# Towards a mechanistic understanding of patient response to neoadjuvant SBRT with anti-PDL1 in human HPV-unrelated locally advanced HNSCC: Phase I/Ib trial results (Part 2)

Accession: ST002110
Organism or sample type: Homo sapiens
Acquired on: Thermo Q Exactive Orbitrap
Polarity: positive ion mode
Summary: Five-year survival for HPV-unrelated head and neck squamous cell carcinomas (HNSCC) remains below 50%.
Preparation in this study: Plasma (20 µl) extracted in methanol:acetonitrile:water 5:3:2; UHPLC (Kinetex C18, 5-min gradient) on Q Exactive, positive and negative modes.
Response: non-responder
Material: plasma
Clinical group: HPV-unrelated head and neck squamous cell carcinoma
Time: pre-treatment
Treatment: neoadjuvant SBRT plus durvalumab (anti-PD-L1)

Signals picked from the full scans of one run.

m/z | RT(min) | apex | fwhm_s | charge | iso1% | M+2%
113.007 | 3.99 | 1.1e5 | 4 | - | - | -
490.997 | 3.99 | 1.1e5 | 6 | - | - | -
112.522 | 3.99 | 1.1e5 | 1 | - | - | -
77.001 | 3.99 | 8.2e4 | 7 | - | - | -
391.284 | 3.99 | 6.6e4 | 3 | - | - | -
100.932 | 3.99 | 7.5e4 | 8 | - | - | -
177.087 | 3.99 | 6.8e4 | 6 | - | - | -
290.886 | 4.00 | 2.4e5 | 8 | - | - | -
168.484 | 4.00 | 2.0e5 | 6 | - | - | -
169.002 | 4.00 | 1.8e5 | 10 | - | - | -
127.972 | 4.00 | 1.6e5 | 13 | - | - | -
96.515 | 4.00 | 1.5e5 | 14 | - | - | -
103.955 | 4.00 | 1.4e5 | 18 | - | - | -
223.014 | 4.00 | 1.2e5 | 13 | - | - | -
92.006 | 4.00 | 9.1e4 | 3 | - | - | -
108.015 | 4.00 | 9.1e4 | 8 | - | - | -
198.007 | 4.00 | 7.5e4 | 6 | - | - | -
121.023 | 4.00 | 7.5e4 | 6 | - | - | -
115.527 | 4.00 | 7.4e4 | 3 | - | - | -
243.497 | 4.00 | 5.7e4 | 4 | - | - | -
139.998 | 4.00 | 3.5e5 | 3 | - | - | -
166.004 | 4.00 | 2.7e5 | 14 | - | - | -
196.993 | 4.00 | 2.2e5 | 8 | - | - | -
189.980 | 4.00 | 1.0e5 | 4 | - | - | -
284.833 | 4.00 | 7.1e4 | 4 | - | - | -
304.891 | 4.01 | 3.8e5 | 10 | - | - | -
173.956 | 4.01 | 2.9e5 | 11 | - | - | -
197.001 | 4.01 | 2.8e5 | 11 | - | - | -
126.955 | 4.01 | 2.7e5 | 19 | - | - | -
161.494 | 4.01 | 2.7e5 | 5 | - | - | -
313.928 | 4.01 | 2.5e5 | 4 | - | - | -
125.972 | 4.01 | 2.1e5 | 17 | - | - | -
322.883 | 4.01 | 1.9e5 | 4 | - | - | -
99.514 | 4.01 | 1.8e5 | 3 | - | - | -
316.891 | 4.01 | 1.7e5 | 7 | - | - | -
307.889 | 4.01 | 1.6e5 | 4 | - | - | -
276.896 | 4.01 | 1.5e5 | 15 | - | - | -
169.006 | 4.01 | 1.3e5 | 10 | - | - | -
217.954 | 4.01 | 1.3e5 | 11 | - | - | -
289.889 | 4.01 | 1.3e5 | 8 | - | - | -
175.511 | 4.01 | 1.3e5 | 8 | - | - | -
105.016 | 4.01 | 1.2e5 | 4 | - | - | -
267.901 | 4.01 | 1.2e5 | 16 | - | - | -
285.893 | 4.01 | 1.2e5 | 5 | - | - | -
129.536 | 4.01 | 1.2e5 | 3 | - | - | -
202.509 | 4.01 | 1.1e5 | 12 | - | - | -
151.996 | 4.01 | 1.0e5 | 7 | - | - | -
230.005 | 4.01 | 8.1e4 | 8 | - | - | -
114.518 | 4.01 | 7.3e4 | 3 | - | - | -
254.915 | 4.01 | 6.3e4 | 2 | - | - | -
127.967 | 4.01 | 3.7e5 | 17 | - | - | -
294.862 | 4.01 | 3.6e5 | 12 | - | - | -
145.985 | 4.01 | 2.8e5 | 11 | - | - | -
125.964 | 4.01 | 2.6e5 | 12 | - | - | -
142.987 | 4.01 | 2.3e5 | 7 | - | - | -
197.037 | 4.01 | 2.1e5 | 10 | - | - | -
193.989 | 4.01 | 2.0e5 | 15 | - | - | -
142.959 | 4.01 | 1.3e5 | 9 | - | - | -
296.860 | 4.01 | 1.2e5 | 2 | - | - | -
166.476 | 4.01 | 1.2e5 | 8 | - | - | -
242.022 | 4.01 | 1.1e5 | 9 | - | - | -
487.962 | 4.01 | 1.1e5 | 8 | - | - | -
442.970 | 4.01 | 1.1e5 | 11 | - | - | -
165.994 | 4.01 | 1.0e5 | 7 | - | - | -
219.981 | 4.01 | 8.5e4 | 3 | - | - | -
159.964 | 4.01 | 7.6e4 | 3 | - | - | -
236.938 | 4.01 | 5.5e4 | 2 | - | - | -
299.912 | 4.02 | 3.1e5 | 11 | - | - | -
133.927 | 4.02 | 2.6e5 | 10 | - | - | -
234.956 | 4.02 | 2.4e5 | 18 | - | - | -
247.943 | 4.02 | 1.9e5 | 7 | - | - | -
166.999 | 4.02 | 1.8e5 | 4 | - | - | -
212.011 | 4.02 | 1.3e5 | 5 | - | - | -
89.002 | 4.02 | 1.2e5 | 11 | - | - | -
179.990 | 4.02 | 1.2e5 | 15 | - | - | -
235.973 | 4.02 | 1.0e5 | 9 | - | - | -
124.978 | 4.02 | 8.9e4 | 14 | - | - | -
179.506 | 4.02 | 8.9e4 | 3 | - | - | -
303.900 | 4.02 | 8.5e4 | 4 | - | - | -
337.014 | 4.02 | 6.2e4 | 2 | - | - | -
150.128 | 4.02 | 6.0e4 | 2 | - | - | -
125.038 | 4.02 | 8.3e4 | 10 | - | - | -
70.492 | 4.03 | 1.4e5 | 6 | - | - | -
77.500 | 4.03 | 4.5e4 | 2 | - | - | -
188.512 | 4.04 | 1.7e5 | 2 | - | - | -
369.351 | 4.04 | 8.3e4 | 4 | - | - | -
238.462 | 4.04 | 7.5e4 | 7 | - | - | -
84.057 | 4.04 | 3.9e5 | 2 | - | - | -
92.503 | 4.04 | 1.3e5 | 6 | - | - | -
91.009 | 4.04 | 1.2e5 | 6 | - | - | -
184.961 | 4.04 | 1.2e5 | 15 | - | - | -
151.980 | 4.04 | 6.6e4 | 2 | - | - | -
77.001 | 4.04 | 6.6e4 | 2 | - | - | -
72.937 | 4.05 | 2.9e5 | 2 | - | - | -
193.504 | 4.05 | 2.5e5 | 8 | - | - | -
138.480 | 4.05 | 2.3e5 | 12 | - | - | -
138.991 | 4.05 | 1.6e5 | 2 | - | - | -
133.033 | 4.05 | 1.6e5 | 7 | - | - | -
192.990 | 4.05 | 1.3e5 | 17 | - | - | -
189.980 | 4.05 | 7.8e4 | 12 | - | - | -
164.001 | 4.05 | 7.1e4 | 16 | - | - | -
251.074 | 4.05 | 5.9e4 | 3 | - | - | -
137.964 | 4.06 | 9.2e4 | 6 | - | - | -
170.981 | 4.06 | 9.1e4 | 11 | - | - | -
258.886 | 4.06 | 7.7e4 | 12 | - | - | -
180.007 | 4.06 | 5.9e4 | 3 | - | - | -
84.057 | 4.07 | 3.4e5 | 5 | - | - | -
92.006 | 4.07 | 4.9e4 | 4 | - | - | -
224.076 | 4.07 | 3.0e5 | 13 | - | - | -
217.985 | 4.07 | 6.4e4 | 10 | - | - | -
140.011 | 4.07 | 6.2e4 | 10 | - | - | -
113.021 | 4.07 | 6.0e4 | 4 | - | - | -
98.984 | 4.08 | 1.5e5 | 30 | - | - | -
172.991 | 4.08 | 7.9e4 | 6 | - | - | -
215.009 | 4.08 | 6.7e4 | 3 | - | - | -
240.039 | 4.08 | 6.0e4 | 3 | - | - | -
117.028 | 4.08 | 2.5e5 | 3 | - | - | -
185.115 | 4.08 | 1.6e5 | 16 | - | - | -
280.932 | 4.08 | 6.0e4 | 11 | - | - | -
341.923 | 4.08 | 5.3e4 | 3 | - | - | -
266.122 | 4.08 | 4.6e4 | 6 | - | - | -
155.974 | 4.09 | 1.9e5 | 17 | - | - | -
173.956 | 4.09 | 1.6e5 | 6 | - | - | -
295.896 | 4.09 | 1.4e5 | 15 | - | - | -
138.991 | 4.09 | 1.3e5 | 8 | - | - | -
306.891 | 4.09 | 1.2e5 | 21 | - | - | -
129.951 | 4.09 | 1.1e5 | 15 | - | - | -
228.986 | 4.09 | 9.1e4 | 7 | - | - | -
78.999 | 4.09 | 7.5e4 | 6 | - | - | -
180.044 | 4.09 | 6.5e4 | 3 | - | - | -
73.532 | 4.09 | 6.4e4 | 8 | - | - | -
176.927 | 4.09 | 6.2e4 | 2 | - | - | -
313.853 | 4.09 | 6.2e4 | 4 | - | - | -
326.880 | 4.09 | 4.6e4 | 4 | - | - | -
191.993 | 4.09 | 1.1e5 | 11 | - | - | -
251.928 | 4.09 | 7.3e4 | 12 | - | - | -
284.833 | 4.09 | 5.9e4 | 5 | - | - | -
197.992 | 4.10 | 3.0e5 | 15 | - | - | -
204.024 | 4.10 | 1.6e5 | 15 | - | - | -
175.012 | 4.10 | 4.7e4 | 2 | - | - | -
348.014 | 4.10 | 4.1e4 | 4 | - | - | -
210.024 | 4.10 | 3.8e5 | 15 | - | - | -
156.966 | 4.10 | 2.1e5 | 18 | - | - | -
162.002 | 4.10 | 1.6e5 | 17 | - | - | -
205.045 | 4.10 | 1.4e5 | 13 | - | - | -
236.938 | 4.10 | 1.1e5 | 15 | - | - | -
191.956 | 4.10 | 9.2e4 | 18 | - | - | -
241.998 | 4.10 | 7.4e4 | 18 | - | - | -
277.965 | 4.10 | 7.4e4 | 10 | - | - | -
250.075 | 4.10 | 5.6e4 | 8 | - | - | -
166.954 | 4.11 | 5.0e4 | 2 | - | - | -
108.523 | 4.11 | 5.6e4 | 4 | - | - | -
247.468 | 4.11 | 5.4e4 | 4 | - | - | -
332.911 | 4.11 | 5.2e4 | 9 | - | - | -
150.988 | 4.11 | 4.4e4 | 3 | - | - | -
101.060 | 4.11 | 4.1e4 | 3 | - | - | -
188.998 | 4.12 | 1.4e5 | 16 | - | - | -
217.998 | 4.12 | 1.0e5 | 19 | - | - | -
315.929 | 4.12 | 5.9e4 | 9 | - | - | -
536.164 | 4.12 | 4.8e4 | 8 | - | - | -
219.019 | 4.12 | 4.4e4 | 5 | - | - | -
200.991 | 4.13 | 1.9e5 | 15 | - | - | -
161.003 | 4.13 | 1.7e5 | 14 | - | - | -
189.997 | 4.13 | 1.4e5 | 18 | - | - | -
230.982 | 4.13 | 9.3e4 | 14 | - | - | -
181.996 | 4.13 | 6.8e4 | 6 | - | - | -
180.964 | 4.13 | 6.4e4 | 10 | - | - | -
149.966 | 4.13 | 6.2e4 | 15 | - | - | -
109.515 | 4.13 | 6.1e4 | 1 | - | - | -
180.034 | 4.13 | 5.9e4 | 11 | - | - | -
278.897 | 4.13 | 5.8e4 | 16 | - | - | -
193.006 | 4.13 | 5.2e4 | 2 | - | - | -
149.001 | 4.13 | 5.0e4 | 2 | - | - | -
354.285 | 4.13 | 4.6e4 | 9 | - | - | -
153.139 | 4.13 | 4.3e4 | 2 | - | - | -
205.009 | 4.13 | 3.6e4 | 7 | - | - | -
101.011 | 4.13 | 5.8e4 | 13 | - | - | -
184.026 | 4.14 | 4.0e4 | 3 | - | - | -
285.867 | 4.14 | 4.8e4 | 11 | - | - | -
84.057 | 4.15 | 2.8e5 | 3 | - | - | -
164.006 | 4.15 | 6.8e4 | 10 | - | - | -
305.017 | 4.15 | 6.3e4 | 10 | - | - | -
125.956 | 4.15 | 5.1e4 | 6 | - | - | -
105.963 | 4.15 | 4.0e4 | 10 | - | - | -
310.022 | 4.15 | 4.0e4 | 3 | - | - | -
189.959 | 4.15 | 2.7e5 | 17 | - | - | -
342.015 | 4.15 | 5.1e4 | 4 | - | - | -
297.897 | 4.15 | 3.8e4 | 2 | - | - | -
214.003 | 4.16 | 1.5e5 | 20 | - | - | -
163.998 | 4.16 | 1.1e5 | 17 | - | - | -
297.861 | 4.16 | 9.9e4 | 13 | - | - | -
303.883 | 4.16 | 9.4e4 | 15 | - | - | -
121.971 | 4.16 | 8.8e4 | 15 | - | - | -
215.010 | 4.16 | 6.9e4 | 8 | - | - | -
324.882 | 4.16 | 6.9e4 | 9 | - | - | -
270.900 | 4.16 | 5.1e4 | 2 | - | - | -
209.004 | 4.16 | 4.4e4 | 3 | - | - | -
127.073 | 4.16 | 4.2e4 | 10 | - | - | -
141.091 | 4.16 | 3.8e4 | 2 | - | - | -
204.967 | 4.16 | 8.7e4 | 29 | - | - | -
